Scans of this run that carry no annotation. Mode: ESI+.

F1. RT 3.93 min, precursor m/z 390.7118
m/z | 87.039 | 89.054 | 99.039 | 111.038 | 122.059 | 129.046 | 133.078 | 138.026 | 147.030 | 148.030 | 155.062 | 160.038 | 178.990 | 182.049 | 204.061 | 205.004 | 222.008 | 248.022 | 249.027 | 292.046 | 293.051 | 381.099
Int. | 46 | 74 | 39 | 31 | 16 | 16 | 47 | 38 | 100 | 18 | 19 | 32 | 18 | 41 | 19 | 34 | 14 | 19 | 35 | 14 | 19 | 15

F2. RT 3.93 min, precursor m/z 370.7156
m/z | 58.040 | 73.025 | 80.050 | 87.039 | 89.054 | 90.058 | 102.062 | 107.064 | 111.067 | 124.074 | 131.063 | 133.079 | 134.081 | 155.093 | 177.103 | 221.128
Int. | 4 | 25 | 10 | 10 | 100 | 6 | 20 | 3 | 2 | 13 | 5 | 76 | 5 | 2 | 22 | 3

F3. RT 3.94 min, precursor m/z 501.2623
m/z | 87.039 | 89.055 | 95.043 | 99.039 | 111.038 | 113.054 | 131.063 | 133.079 | 134.082 | 137.052 | 151.088 | 155.062 | 177.103 | 195.112 | 199.086 | 239.137 | 243.110 | 287.134 | 393.190 | 498.223 | 498.724 | 499.224
Int. | 29 | 95 | 14 | 14 | 38 | 12 | 9 | 100 | 8 | 19 | 8 | 33 | 27 | 12 | 22 | 8 | 14 | 11 | 8 | 22 | 16 | 7

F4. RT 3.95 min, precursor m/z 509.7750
m/z | 87.039 | 89.055 | 95.044 | 99.039 | 111.038 | 113.053 | 133.079 | 137.052 | 151.088 | 155.062 | 177.103 | 195.113 | 199.086 | 217.093 | 239.136 | 243.109 | 261.117 | 287.134 | 305.141 | 331.156 | 349.164 | 393.187
Int. | 20 | 77 | 11 | 10 | 27 | 10 | 100 | 15 | 11 | 30 | 28 | 16 | 20 | 9 | 12 | 19 | 10 | 14 | 10 | 9 | 13 | 13

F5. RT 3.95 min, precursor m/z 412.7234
m/z | 69.030 | 83.045 | 87.039 | 89.055 | 99.038 | 100.046 | 111.038 | 122.059 | 125.053 | 129.048 | 131.063 | 133.079 | 144.071 | 155.062 | 173.071 | 175.087 | 177.102 | 305.141 | 347.149 | 349.164 | 391.172 | 393.187
Int. | 16 | 15 | 50 | 100 | 50 | 15 | 37 | 25 | 12 | 16 | 11 | 86 | 19 | 36 | 9 | 10 | 27 | 11 | 9 | 12 | 11 | 10

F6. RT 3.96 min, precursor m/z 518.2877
m/z | 87.039 | 89.055 | 111.038 | 133.079 | 137.052 | 151.089 | 155.062 | 177.103 | 195.112 | 199.086 | 217.093 | 239.136 | 243.110 | 261.117 | 283.160 | 287.133 | 305.141 | 331.157 | 349.164 | 393.188 | 437.211 | 498.223
Int. | 18 | 70 | 23 | 100 | 13 | 10 | 28 | 32 | 15 | 19 | 13 | 13 | 21 | 14 | 10 | 16 | 16 | 11 | 20 | 23 | 17 | 14

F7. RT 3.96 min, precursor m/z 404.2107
m/z | 69.030 | 73.024 | 83.045 | 87.039 | 89.055 | 90.058 | 99.039 | 100.046 | 111.038 | 113.053 | 122.059 | 125.053 | 129.048 | 131.063 | 133.079 | 134.083 | 137.053 | 144.071 | 155.062 | 173.071 | 177.103 | 199.086
Int. | 15 | 9 | 18 | 50 | 100 | 7 | 50 | 14 | 35 | 7 | 23 | 11 | 17 | 7 | 73 | 7 | 9 | 15 | 29 | 7 | 22 | 8

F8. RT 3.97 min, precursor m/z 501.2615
m/z | 73.024 | 87.039 | 89.054 | 95.044 | 99.038 | 111.038 | 113.053 | 131.063 | 133.078 | 134.082 | 137.052 | 151.088 | 155.062 | 177.103 | 195.112 | 199.085 | 239.136 | 243.109 | 287.134 | 331.156 | 498.222 | 498.724
Int. | 6 | 28 | 97 | 11 | 12 | 32 | 12 | 7 | 100 | 9 | 15 | 9 | 29 | 26 | 12 | 15 | 8 | 12 | 10 | 7 | 12 | 8

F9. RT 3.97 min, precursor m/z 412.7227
m/z | 69.029 | 83.044 | 87.039 | 89.055 | 99.038 | 100.046 | 111.038 | 122.058 | 125.053 | 129.048 | 131.063 | 133.078 | 144.071 | 147.029 | 155.062 | 160.037 | 175.088 | 177.103 | 182.049 | 199.086 | 349.163 | 391.172
Int. | 14 | 16 | 49 | 100 | 45 | 14 | 39 | 23 | 11 | 18 | 11 | 82 | 16 | 25 | 28 | 11 | 10 | 26 | 11 | 9 | 11 | 9

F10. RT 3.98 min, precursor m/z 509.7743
m/z | 87.039 | 89.055 | 95.044 | 111.037 | 113.053 | 133.079 | 134.082 | 137.052 | 151.088 | 155.062 | 177.102 | 195.112 | 199.086 | 239.136 | 243.110 | 261.117 | 283.160 | 287.133 | 305.140 | 349.164 | 393.187 | 437.209
Int. | 22 | 84 | 11 | 28 | 9 | 100 | 9 | 12 | 11 | 26 | 32 | 18 | 15 | 12 | 14 | 10 | 9 | 10 | 11 | 15 | 16 | 12

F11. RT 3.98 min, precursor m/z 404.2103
m/z | 73.024 | 80.050 | 87.039 | 89.055 | 90.058 | 99.038 | 102.062 | 111.038 | 122.058 | 124.074 | 133.079 | 134.082 | 144.069 | 155.061 | 177.103 | 178.106 | 207.043 | 221.127 | 233.057 | 251.066 | 277.081 | 381.177
Int. | 13 | 9 | 18 | 100 | 5 | 9 | 12 | 8 | 8 | 13 | 90 | 9 | 9 | 5 | 37 | 5 | 5 | 7 | 5 | 8 | 6 | 6

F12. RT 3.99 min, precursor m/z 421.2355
m/z | 69.030 | 83.045 | 87.039 | 89.055 | 99.038 | 100.046 | 111.038 | 122.058 | 125.053 | 129.046 | 133.079 | 137.052 | 144.071 | 155.062 | 177.102 | 303.124 | 305.139 | 347.146 | 375.177 | 391.171 | 393.188 | 419.203
Int. | 14 | 11 | 41 | 100 | 40 | 9 | 21 | 18 | 11 | 24 | 85 | 9 | 16 | 31 | 22 | 9 | 12 | 14 | 9 | 14 | 16 | 13

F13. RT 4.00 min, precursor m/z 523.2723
m/z | 87.039 | 89.054 | 95.043 | 99.038 | 111.037 | 113.053 | 131.063 | 133.078 | 134.082 | 137.052 | 151.088 | 155.062 | 175.087 | 177.102 | 195.112 | 199.085 | 239.135 | 243.109 | 287.132 | 331.155 | 520.233 | 520.734
Int. | 25 | 92 | 12 | 12 | 29 | 11 | 8 | 100 | 8 | 18 | 7 | 28 | 6 | 26 | 11 | 15 | 9 | 14 | 12 | 8 | 13 | 10

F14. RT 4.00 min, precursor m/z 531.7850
m/z | 87.039 | 89.054 | 95.043 | 111.037 | 113.053 | 133.078 | 137.052 | 151.088 | 155.062 | 177.102 | 195.112 | 199.085 | 217.092 | 239.136 | 243.109 | 261.116 | 283.159 | 287.132 | 305.139 | 349.163 | 393.187 | 437.210
Int. | 19 | 73 | 9 | 22 | 9 | 100 | 13 | 9 | 24 | 30 | 14 | 17 | 9 | 13 | 16 | 9 | 9 | 13 | 9 | 12 | 14 | 9

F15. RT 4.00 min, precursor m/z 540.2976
m/z | 87.039 | 89.054 | 111.037 | 133.078 | 137.052 | 155.062 | 177.102 | 195.112 | 199.085 | 217.093 | 239.135 | 243.109 | 261.116 | 283.159 | 287.132 | 305.139 | 331.155 | 349.162 | 393.186 | 437.210 | 481.233 | 520.233
Int. | 15 | 66 | 19 | 100 | 11 | 22 | 34 | 15 | 16 | 11 | 13 | 17 | 12 | 9 | 14 | 12 | 9 | 16 | 18 | 16 | 9 | 10

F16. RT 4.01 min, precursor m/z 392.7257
m/z | 58.038 | 73.026 | 80.051 | 87.038 | 89.055 | 90.058 | 102.062 | 107.062 | 111.038 | 111.066 | 117.085 | 124.074 | 133.078 | 134.081 | 144.068 | 177.102 | 178.102 | 207.042 | 221.122 | 233.056 | 238.079 | 321.107
Int. | 3 | 11 | 12 | 12 | 100 | 4 | 16 | 3 | 4 | 5 | 4 | 14 | 76 | 4 | 4 | 28 | 3 | 3 | 3 | 3 | 2 | 2

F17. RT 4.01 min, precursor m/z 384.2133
m/z | 73.024 | 80.051 | 87.038 | 89.055 | 99.036 | 102.061 | 107.065 | 111.037 | 115.069 | 124.073 | 131.063 | 133.079 | 134.080 | 177.102 | 207.041 | 249.030
Int. | 35 | 11 | 10 | 100 | 5 | 16 | 5 | 7 | 6 | 11 | 5 | 48 | 7 | 20 | 6 | 7

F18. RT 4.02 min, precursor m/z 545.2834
m/z | 87.039 | 89.054 | 95.043 | 99.038 | 111.037 | 113.053 | 133.078 | 137.052 | 155.062 | 177.102 | 195.111 | 199.085 | 243.109 | 287.132 | 305.139 | 331.155 | 349.163 | 393.186 | 437.210 | 542.245 | 542.747 | 543.248
Int. | 22 | 79 | 12 | 9 | 26 | 9 | 100 | 16 | 28 | 29 | 10 | 16 | 16 | 14 | 8 | 10 | 10 | 13 | 12 | 51 | 30 | 14

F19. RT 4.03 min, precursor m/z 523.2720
m/z | 87.039 | 89.054 | 95.044 | 99.038 | 111.037 | 113.053 | 131.063 | 133.078 | 134.082 | 137.052 | 155.062 | 175.087 | 177.102 | 195.112 | 199.085 | 239.136 | 243.109 | 283.159 | 287.132 | 331.156 | 520.232 | 520.735
Int. | 20 | 75 | 9 | 7 | 21 | 7 | 9 | 100 | 8 | 13 | 22 | 5 | 28 | 9 | 9 | 9 | 9 | 6 | 9 | 6 | 10 | 7

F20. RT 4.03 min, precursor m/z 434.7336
m/z | 69.030 | 83.044 | 87.039 | 89.054 | 99.038 | 111.038 | 122.058 | 129.047 | 131.064 | 133.078 | 134.082 | 144.070 | 147.029 | 155.062 | 160.038 | 166.081 | 173.072 | 177.102 | 182.049 | 199.085 | 261.115 | 391.173
Int. | 14 | 15 | 44 | 100 | 40 | 28 | 22 | 15 | 7 | 84 | 10 | 19 | 23 | 27 | 12 | 10 | 8 | 24 | 11 | 8 | 8 | 10

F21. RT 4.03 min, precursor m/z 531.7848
m/z | 87.039 | 89.054 | 111.037 | 113.054 | 133.078 | 134.081 | 137.051 | 151.087 | 155.062 | 177.102 | 195.112 | 199.085 | 239.135 | 243.108 | 261.116 | 283.159 | 287.132 | 305.140 | 349.163 | 393.186 | 437.210 | 481.231
Int. | 21 | 70 | 21 | 9 | 100 | 7 | 12 | 9 | 19 | 32 | 14 | 10 | 12 | 10 | 7 | 9 | 8 | 8 | 12 | 14 | 11 | 8

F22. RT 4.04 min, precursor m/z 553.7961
m/z | 87.039 | 89.054 | 95.043 | 99.038 | 111.037 | 113.053 | 133.078 | 137.052 | 151.088 | 155.062 | 177.102 | 195.112 | 199.085 | 239.136 | 243.109 | 261.117 | 283.159 | 287.132 | 331.155 | 349.163 | 393.186 | 437.210
Int. | 16 | 69 | 8 | 8 | 19 | 8 | 100 | 12 | 8 | 23 | 32 | 15 | 14 | 13 | 15 | 8 | 9 | 13 | 9 | 10 | 11 | 9

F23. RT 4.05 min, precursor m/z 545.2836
m/z | 87.039 | 89.054 | 95.043 | 99.038 | 111.037 | 113.053 | 131.063 | 133.078 | 134.082 | 137.052 | 151.088 | 155.061 | 175.086 | 177.102 | 195.111 | 199.085 | 239.135 | 243.108 | 287.132 | 331.155 | 542.244 | 542.746
Int. | 24 | 82 | 9 | 9 | 22 | 10 | 7 | 100 | 7 | 14 | 7 | 24 | 6 | 30 | 10 | 12 | 8 | 12 | 11 | 7 | 11 | 7

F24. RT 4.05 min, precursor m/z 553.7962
m/z | 87.039 | 89.054 | 111.037 | 113.053 | 131.063 | 133.078 | 137.052 | 155.062 | 175.087 | 177.102 | 195.112 | 199.085 | 239.135 | 243.109 | 283.158 | 287.132 | 305.139 | 327.182 | 331.156 | 349.162 | 393.186 | 437.210
Int. | 17 | 69 | 17 | 8 | 8 | 100 | 11 | 20 | 7 | 33 | 15 | 12 | 13 | 14 | 9 | 12 | 8 | 7 | 8 | 9 | 12 | 10

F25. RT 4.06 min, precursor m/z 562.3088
m/z | 87.039 | 89.054 | 111.038 | 133.078 | 137.052 | 151.088 | 155.061 | 177.102 | 195.112 | 199.085 | 217.092 | 239.135 | 243.108 | 261.116 | 283.158 | 287.132 | 305.139 | 331.156 | 349.163 | 393.186 | 437.209 | 481.233
Int. | 16 | 63 | 16 | 100 | 10 | 7 | 19 | 34 | 14 | 13 | 8 | 12 | 13 | 9 | 9 | 12 | 10 | 8 | 11 | 15 | 15 | 11

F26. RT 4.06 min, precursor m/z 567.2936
m/z | 87.039 | 89.054 | 111.037 | 113.053 | 131.063 | 133.078 | 137.052 | 155.062 | 177.102 | 195.111 | 199.086 | 243.109 | 287.132 | 305.139 | 331.156 | 349.162 | 393.186 | 437.209 | 481.232 | 564.256 | 564.757 | 565.259
Int. | 18 | 74 | 19 | 9 | 9 | 100 | 14 | 25 | 31 | 11 | 15 | 13 | 13 | 9 | 9 | 10 | 14 | 14 | 10 | 63 | 40 | 18

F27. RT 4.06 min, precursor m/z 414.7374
m/z | 73.024 | 80.051 | 87.039 | 89.054 | 90.059 | 102.060 | 109.020 | 109.060 | 111.035 | 124.074 | 133.078 | 134.084 | 144.067 | 155.089 | 177.102 | 207.042 | 222.008 | 239.135 | 249.030 | 293.047 | 337.066 | 381.098
Int. | 20 | 20 | 12 | 100 | 6 | 15 | 5 | 6 | 6 | 13 | 99 | 6 | 5 | 11 | 31 | 6 | 4 | 5 | 5 | 5 | 5 | 7

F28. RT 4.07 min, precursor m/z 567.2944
m/z | 87.039 | 89.054 | 95.043 | 99.038 | 111.037 | 113.053 | 131.062 | 133.078 | 134.082 | 137.052 | 155.061 | 175.086 | 177.102 | 195.112 | 199.085 | 239.135 | 243.108 | 283.158 | 287.132 | 331.155 | 564.256 | 564.757
Int. | 19 | 77 | 8 | 8 | 20 | 8 | 8 | 100 | 8 | 14 | 22 | 7 | 30 | 10 | 13 | 8 | 11 | 6 | 10 | 8 | 17 | 12

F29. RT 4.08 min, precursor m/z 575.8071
m/z | 87.039 | 89.054 | 99.038 | 111.037 | 113.053 | 131.063 | 133.078 | 134.081 | 137.052 | 155.061 | 177.102 | 195.111 | 199.085 | 239.135 | 243.109 | 283.159 | 287.132 | 305.139 | 331.155 | 349.163 | 393.186 | 437.208
Int. | 17 | 66 | 7 | 16 | 8 | 8 | 100 | 7 | 11 | 20 | 34 | 13 | 13 | 13 | 15 | 9 | 12 | 8 | 9 | 8 | 10 | 9

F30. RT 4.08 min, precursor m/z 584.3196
m/z | 87.039 | 89.054 | 111.037 | 131.063 | 133.078 | 137.052 | 155.061 | 175.086 | 177.102 | 195.111 | 199.085 | 239.135 | 243.109 | 261.116 | 283.158 | 287.132 | 305.139 | 331.155 | 349.162 | 393.185 | 437.209 | 481.232
Int. | 14 | 61 | 14 | 8 | 100 | 10 | 18 | 7 | 37 | 13 | 14 | 14 | 15 | 10 | 10 | 14 | 10 | 9 | 12 | 15 | 16 | 11

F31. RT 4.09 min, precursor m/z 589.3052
m/z | 87.039 | 89.054 | 111.037 | 133.078 | 137.052 | 155.061 | 177.102 | 199.085 | 217.092 | 243.108 | 261.115 | 287.131 | 305.139 | 349.162 | 393.185 | 437.208 | 481.232 | 525.255 | 586.267 | 586.769 | 587.270 | 587.771
Int. | 11 | 42 | 11 | 60 | 7 | 13 | 20 | 8 | 9 | 8 | 11 | 8 | 13 | 14 | 18 | 20 | 15 | 7 | 100 | 62 | 30 | 10

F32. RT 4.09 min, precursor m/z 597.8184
m/z | 87.039 | 89.054 | 111.037 | 131.062 | 133.078 | 134.082 | 137.052 | 155.061 | 175.086 | 177.102 | 195.111 | 199.085 | 239.135 | 243.108 | 283.158 | 287.132 | 331.155 | 349.162 | 375.178 | 393.185 | 437.209 | 595.254
Int. | 13 | 61 | 15 | 8 | 100 | 8 | 12 | 22 | 7 | 36 | 11 | 12 | 13 | 14 | 10 | 13 | 10 | 7 | 8 | 8 | 8 | 10

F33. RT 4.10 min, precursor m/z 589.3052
m/z | 87.039 | 89.054 | 95.043 | 111.037 | 113.053 | 131.062 | 133.078 | 137.051 | 155.061 | 177.102 | 195.111 | 199.085 | 239.135 | 243.108 | 287.131 | 331.155 | 393.185 | 437.208 | 481.231 | 586.266 | 586.768 | 587.269
Int. | 18 | 74 | 8 | 18 | 9 | 8 | 100 | 14 | 21 | 30 | 9 | 12 | 8 | 12 | 11 | 9 | 9 | 11 | 8 | 45 | 28 | 12

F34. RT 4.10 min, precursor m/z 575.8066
m/z | 87.039 | 89.054 | 111.037 | 113.053 | 131.062 | 133.078 | 134.081 | 137.052 | 151.087 | 155.061 | 177.101 | 195.111 | 199.085 | 239.134 | 243.108 | 283.158 | 287.131 | 327.181 | 349.161 | 393.185 | 437.208 | 481.232
Int. | 19 | 66 | 15 | 8 | 8 | 100 | 7 | 9 | 7 | 16 | 32 | 13 | 9 | 12 | 11 | 9 | 9 | 7 | 8 | 10 | 11 | 7

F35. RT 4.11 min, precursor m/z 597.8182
m/z | 87.038 | 89.054 | 111.037 | 113.053 | 131.062 | 133.078 | 134.081 | 137.051 | 155.061 | 175.086 | 177.102 | 195.111 | 199.085 | 239.135 | 243.108 | 283.158 | 287.131 | 305.139 | 331.154 | 349.162 | 393.185 | 437.208
Int. | 15 | 64 | 15 | 8 | 8 | 100 | 8 | 11 | 20 | 7 | 37 | 13 | 13 | 12 | 13 | 9 | 13 | 7 | 9 | 7 | 9 | 9

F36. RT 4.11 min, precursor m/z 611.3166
m/z | 87.038 | 89.054 | 111.037 | 133.078 | 155.061 | 177.102 | 199.084 | 217.091 | 243.108 | 261.115 | 287.131 | 305.138 | 331.154 | 349.161 | 393.185 | 437.208 | 481.231 | 525.254 | 608.278 | 608.780 | 609.280 | 609.782
Int. | 9 | 38 | 8 | 56 | 10 | 19 | 6 | 7 | 7 | 10 | 7 | 11 | 6 | 11 | 15 | 16 | 13 | 6 | 100 | 60 | 30 | 7

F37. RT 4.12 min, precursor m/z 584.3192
m/z | 87.039 | 89.054 | 99.038 | 111.037 | 113.053 | 131.062 | 133.078 | 137.051 | 155.061 | 175.086 | 177.102 | 195.111 | 199.085 | 239.135 | 243.108 | 283.158 | 287.131 | 327.181 | 331.154 | 393.184 | 437.210 | 481.231
Int. | 18 | 73 | 7 | 15 | 9 | 7 | 100 | 10 | 18 | 8 | 34 | 10 | 8 | 10 | 9 | 8 | 9 | 6 | 7 | 8 | 9 | 8

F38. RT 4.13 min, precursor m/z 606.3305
m/z | 87.039 | 89.054 | 111.037 | 131.062 | 133.078 | 137.052 | 155.061 | 177.102 | 195.111 | 199.084 | 239.134 | 243.108 | 261.115 | 283.158 | 287.131 | 305.139 | 327.181 | 331.154 | 349.161 | 393.184 | 437.208 | 481.231
Int. | 16 | 66 | 14 | 7 | 100 | 9 | 17 | 35 | 12 | 11 | 13 | 13 | 8 | 10 | 12 | 9 | 7 | 9 | 9 | 13 | 15 | 13

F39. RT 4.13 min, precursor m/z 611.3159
m/z | 87.039 | 89.054 | 111.037 | 133.078 | 134.081 | 137.051 | 155.061 | 177.102 | 199.085 | 243.108 | 261.115 | 287.131 | 305.139 | 331.154 | 349.161 | 393.185 | 437.208 | 481.231 | 525.254 | 608.277 | 608.780 | 609.280
Int. | 17 | 68 | 14 | 100 | 8 | 12 | 20 | 33 | 12 | 12 | 9 | 12 | 11 | 9 | 12 | 16 | 18 | 15 | 9 | 79 | 49 | 24

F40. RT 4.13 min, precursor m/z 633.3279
m/z | 87.038 | 89.054 | 111.037 | 133.078 | 137.052 | 155.061 | 177.102 | 199.084 | 243.108 | 261.115 | 287.131 | 305.138 | 331.154 | 349.162 | 375.177 | 393.185 | 437.208 | 481.231 | 630.290 | 630.791 | 631.292 | 631.794
Int. | 12 | 57 | 12 | 88 | 9 | 15 | 30 | 8 | 9 | 10 | 10 | 12 | 9 | 12 | 8 | 13 | 15 | 12 | 100 | 61 | 28 | 8

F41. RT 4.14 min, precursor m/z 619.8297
m/z | 87.039 | 89.054 | 111.037 | 113.053 | 131.062 | 133.078 | 134.081 | 137.052 | 155.061 | 175.086 | 177.102 | 195.111 | 199.085 | 239.135 | 243.108 | 283.158 | 287.132 | 327.181 | 331.155 | 375.177 | 393.185 | 437.208
Int. | 15 | 60 | 13 | 7 | 8 | 100 | 8 | 11 | 18 | 7 | 39 | 12 | 11 | 13 | 12 | 10 | 12 | 7 | 10 | 8 | 7 | 8

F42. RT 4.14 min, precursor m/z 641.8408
m/z | 87.039 | 89.054 | 111.037 | 133.078 | 134.081 | 137.052 | 155.061 | 177.102 | 195.111 | 199.084 | 239.135 | 243.108 | 283.158 | 287.132 | 327.181 | 331.155 | 375.178 | 437.209 | 638.276 | 638.777 | 639.278 | 639.778
Int. | 14 | 59 | 11 | 100 | 7 | 9 | 15 | 36 | 9 | 8 | 13 | 11 | 10 | 11 | 8 | 10 | 8 | 9 | 8 | 15 | 13 | 8

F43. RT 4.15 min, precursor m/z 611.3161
m/z | 87.038 | 89.054 | 95.043 | 99.038 | 111.037 | 113.053 | 131.062 | 133.078 | 134.081 | 137.051 | 155.061 | 175.086 | 177.102 | 195.111 | 199.085 | 239.134 | 243.108 | 283.157 | 287.131 | 331.154 | 608.277 | 608.779
Int. | 17 | 71 | 7 | 7 | 15 | 8 | 7 | 100 | 8 | 11 | 17 | 7 | 32 | 7 | 10 | 8 | 10 | 6 | 10 | 8 | 13 | 8

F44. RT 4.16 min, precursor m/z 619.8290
m/z | 87.038 | 89.054 | 111.037 | 113.053 | 131.062 | 133.078 | 134.081 | 137.051 | 155.061 | 175.086 | 177.102 | 195.111 | 199.084 | 239.134 | 243.108 | 283.158 | 287.131 | 327.181 | 331.154 | 393.184 | 437.208 | 481.230
Int. | 15 | 63 | 12 | 7 | 7 | 100 | 8 | 9 | 16 | 7 | 37 | 11 | 10 | 13 | 11 | 11 | 11 | 8 | 9 | 8 | 9 | 7

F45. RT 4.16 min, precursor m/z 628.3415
m/z | 87.038 | 89.054 | 111.037 | 131.062 | 133.078 | 137.051 | 155.061 | 177.101 | 195.111 | 199.084 | 239.134 | 243.108 | 283.158 | 287.131 | 305.138 | 327.181 | 331.154 | 349.161 | 393.185 | 437.208 | 481.230 | 525.253
Int. | 14 | 58 | 11 | 7 | 100 | 8 | 15 | 38 | 10 | 10 | 12 | 11 | 10 | 11 | 8 | 8 | 9 | 8 | 11 | 14 | 12 | 8

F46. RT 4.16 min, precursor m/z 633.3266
m/z | 87.038 | 89.054 | 111.037 | 133.078 | 134.081 | 137.051 | 155.061 | 177.102 | 199.084 | 243.108 | 261.115 | 287.131 | 305.138 | 331.154 | 349.161 | 393.184 | 437.208 | 481.231 | 525.254 | 630.289 | 630.791 | 631.292
Int. | 15 | 63 | 13 | 100 | 8 | 10 | 18 | 33 | 11 | 11 | 10 | 12 | 11 | 8 | 12 | 15 | 19 | 18 | 12 | 79 | 49 | 22

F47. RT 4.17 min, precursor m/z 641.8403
m/z | 87.039 | 89.054 | 95.043 | 111.037 | 113.053 | 131.062 | 133.078 | 134.081 | 137.051 | 155.061 | 175.086 | 177.102 | 195.111 | 199.084 | 239.135 | 243.108 | 283.158 | 287.131 | 327.181 | 331.155 | 375.178 | 437.208
Int. | 15 | 57 | 7 | 12 | 7 | 8 | 100 | 8 | 9 | 17 | 8 | 37 | 10 | 11 | 11 | 11 | 10 | 13 | 7 | 10 | 8 | 7

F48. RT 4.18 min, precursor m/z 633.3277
m/z | 87.038 | 89.054 | 111.037 | 113.053 | 131.062 | 133.078 | 134.081 | 137.051 | 155.061 | 175.086 | 177.101 | 195.111 | 199.084 | 239.134 | 243.108 | 287.131 | 331.154 | 437.207 | 481.231 | 630.288 | 630.790 | 631.292
Int. | 17 | 69 | 13 | 8 | 8 | 100 | 8 | 11 | 17 | 7 | 33 | 7 | 10 | 7 | 10 | 10 | 8 | 6 | 7 | 24 | 14 | 7

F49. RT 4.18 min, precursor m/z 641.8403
m/z | 87.039 | 89.054 | 111.037 | 113.053 | 131.062 | 133.078 | 134.081 | 137.051 | 155.061 | 175.086 | 177.101 | 195.111 | 199.084 | 239.134 | 243.107 | 283.158 | 287.131 | 327.180 | 331.154 | 375.178 | 393.185 | 437.207
Int. | 13 | 60 | 11 | 7 | 8 | 100 | 7 | 9 | 15 | 8 | 38 | 10 | 11 | 12 | 11 | 11 | 11 | 7 | 9 | 7 | 7 | 8

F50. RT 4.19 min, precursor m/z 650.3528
m/z | 87.038 | 89.054 | 111.037 | 131.062 | 133.078 | 137.051 | 155.061 | 177.102 | 195.111 | 199.084 | 239.134 | 243.107 | 283.158 | 287.131 | 305.138 | 327.181 | 331.154 | 349.161 | 393.184 | 437.207 | 481.231 | 525.253
Int. | 13 | 55 | 9 | 8 | 100 | 8 | 14 | 40 | 10 | 10 | 12 | 11 | 11 | 12 | 8 | 9 | 10 | 8 | 10 | 12 | 13 | 8

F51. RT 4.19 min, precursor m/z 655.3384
m/z | 87.038 | 89.054 | 111.037 | 133.078 | 137.051 | 155.061 | 177.101 | 199.084 | 243.107 | 261.115 | 287.131 | 305.138 | 349.161 | 393.185 | 437.207 | 481.230 | 525.254 | 569.277 | 652.300 | 652.802 | 653.302 | 653.804
Int. | 13 | 51 | 10 | 82 | 8 | 14 | 30 | 8 | 8 | 11 | 9 | 13 | 14 | 17 | 22 | 22 | 15 | 8 | 100 | 64 | 33 | 10

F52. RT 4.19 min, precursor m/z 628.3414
m/z | 87.039 | 89.054 | 111.037 | 113.052 | 131.062 | 133.078 | 134.081 | 137.051 | 155.061 | 175.086 | 177.102 | 195.111 | 199.084 | 221.125 | 239.134 | 243.107 | 283.158 | 287.132 | 331.154 | 375.176 | 437.207 | 481.231
Int. | 17 | 63 | 9 | 7 | 8 | 100 | 6 | 8 | 13 | 8 | 33 | 8 | 7 | 6 | 9 | 8 | 8 | 7 | 7 | 6 | 7 | 7

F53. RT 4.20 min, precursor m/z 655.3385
m/z | 87.039 | 89.054 | 111.037 | 113.053 | 131.062 | 133.078 | 134.081 | 137.051 | 155.061 | 175.086 | 177.101 | 199.084 | 243.107 | 287.131 | 331.154 | 393.184 | 437.208 | 481.231 | 525.253 | 652.300 | 652.802 | 653.302
Int. | 16 | 65 | 12 | 8 | 8 | 100 | 8 | 10 | 17 | 7 | 35 | 10 | 9 | 10 | 9 | 8 | 11 | 12 | 9 | 40 | 25 | 13

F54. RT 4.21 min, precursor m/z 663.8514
m/z | 87.038 | 89.054 | 111.037 | 113.052 | 131.062 | 133.078 | 134.081 | 137.051 | 155.061 | 175.086 | 177.101 | 195.111 | 199.084 | 221.124 | 239.134 | 243.108 | 283.157 | 287.131 | 327.181 | 331.154 | 437.207 | 481.230
Int. | 14 | 57 | 10 | 7 | 8 | 100 | 8 | 9 | 15 | 8 | 40 | 9 | 11 | 7 | 11 | 11 | 10 | 11 | 8 | 9 | 7 | 7

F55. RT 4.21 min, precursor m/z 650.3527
m/z | 87.038 | 89.054 | 111.037 | 113.053 | 131.062 | 133.077 | 137.051 | 155.061 | 175.086 | 177.101 | 195.111 | 199.084 | 221.125 | 239.134 | 243.108 | 283.157 | 287.131 | 327.180 | 331.154 | 437.207 | 481.230 | 525.255
Int. | 16 | 60 | 10 | 7 | 8 | 100 | 8 | 13 | 7 | 37 | 8 | 8 | 7 | 10 | 9 | 9 | 10 | 7 | 8 | 10 | 10 | 8

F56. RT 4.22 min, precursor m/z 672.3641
m/z | 87.038 | 89.054 | 111.037 | 133.078 | 137.051 | 155.061 | 177.101 | 195.111 | 199.084 | 221.125 | 239.134 | 243.107 | 283.157 | 287.131 | 327.180 | 331.154 | 349.161 | 375.177 | 393.184 | 437.207 | 481.230 | 525.253
Int. | 13 | 55 | 9 | 100 | 8 | 13 | 41 | 9 | 10 | 8 | 11 | 11 | 10 | 11 | 8 | 10 | 8 | 8 | 9 | 11 | 12 | 10

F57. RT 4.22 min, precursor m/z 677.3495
m/z | 87.038 | 89.054 | 111.037 | 133.078 | 155.061 | 177.102 | 199.084 | 243.107 | 261.115 | 287.130 | 305.138 | 331.154 | 349.161 | 393.185 | 437.207 | 481.230 | 525.253 | 569.277 | 674.312 | 674.813 | 675.315 | 675.816
Int. | 12 | 50 | 9 | 87 | 12 | 32 | 8 | 9 | 11 | 10 | 13 | 8 | 16 | 18 | 23 | 26 | 19 | 11 | 100 | 65 | 32 | 10

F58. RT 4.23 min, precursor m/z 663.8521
m/z | 87.038 | 89.054 | 111.037 | 131.062 | 133.078 | 134.081 | 137.051 | 155.061 | 175.086 | 177.101 | 195.111 | 199.084 | 221.125 | 239.134 | 243.108 | 283.158 | 287.131 | 327.181 | 331.154 | 371.204 | 437.207 | 481.231
Int. | 16 | 65 | 10 | 8 | 100 | 8 | 8 | 13 | 7 | 39 | 9 | 7 | 8 | 11 | 9 | 10 | 9 | 8 | 8 | 7 | 9 | 8

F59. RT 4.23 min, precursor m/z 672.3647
m/z | 87.038 | 89.054 | 111.037 | 131.062 | 133.078 | 137.051 | 155.061 | 175.086 | 177.101 | 195.111 | 199.084 | 221.125 | 239.134 | 243.108 | 283.158 | 287.131 | 327.181 | 331.155 | 393.184 | 437.207 | 481.230 | 525.254
Int. | 14 | 56 | 9 | 8 | 100 | 7 | 12 | 7 | 38 | 8 | 8 | 8 | 11 | 9 | 9 | 10 | 8 | 9 | 7 | 10 | 12 | 9

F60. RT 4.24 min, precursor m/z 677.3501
m/z | 87.039 | 89.054 | 111.037 | 131.062 | 133.078 | 134.081 | 137.051 | 155.061 | 175.086 | 177.101 | 199.084 | 239.135 | 243.108 | 287.131 | 331.154 | 393.184 | 437.207 | 481.230 | 525.253 | 674.312 | 674.814 | 675.316
Int. | 14 | 58 | 11 | 8 | 100 | 8 | 10 | 14 | 8 | 37 | 9 | 7 | 9 | 10 | 8 | 7 | 9 | 11 | 8 | 32 | 22 | 10

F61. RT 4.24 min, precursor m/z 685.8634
m/z | 87.039 | 89.054 | 111.037 | 131.062 | 133.078 | 134.081 | 137.051 | 155.061 | 175.086 | 177.101 | 195.111 | 199.084 | 221.125 | 239.134 | 243.108 | 283.158 | 287.131 | 327.181 | 331.154 | 375.176 | 437.208 | 481.231
Int. | 13 | 56 | 9 | 8 | 100 | 8 | 9 | 13 | 8 | 40 | 7 | 8 | 7 | 10 | 10 | 11 | 10 | 8 | 8 | 7 | 7 | 7

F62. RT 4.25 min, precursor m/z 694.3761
m/z | 87.039 | 89.054 | 111.037 | 131.062 | 133.078 | 134.081 | 155.061 | 175.086 | 177.101 | 195.111 | 199.084 | 239.134 | 243.108 | 283.158 | 287.131 | 327.181 | 331.154 | 375.177 | 393.185 | 437.208 | 481.231 | 525.254
Int. | 12 | 52 | 8 | 8 | 100 | 8 | 12 | 8 | 42 | 8 | 9 | 11 | 10 | 11 | 10 | 9 | 9 | 8 | 8 | 11 | 12 | 9

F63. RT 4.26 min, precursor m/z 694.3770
m/z | 87.039 | 89.054 | 111.037 | 131.063 | 133.078 | 137.052 | 155.061 | 175.086 | 177.102 | 199.084 | 221.125 | 239.134 | 243.108 | 283.158 | 287.132 | 327.181 | 331.155 | 375.178 | 393.185 | 437.208 | 481.231 | 525.254
Int. | 14 | 58 | 8 | 8 | 100 | 7 | 12 | 8 | 40 | 8 | 8 | 10 | 9 | 10 | 10 | 8 | 9 | 7 | 7 | 10 | 12 | 10

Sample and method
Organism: Leptospira
Acquired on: maXis
Extract: 40 mL culture volume extracted
Method: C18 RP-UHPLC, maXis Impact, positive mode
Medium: minimal medium (MM)
MassIVE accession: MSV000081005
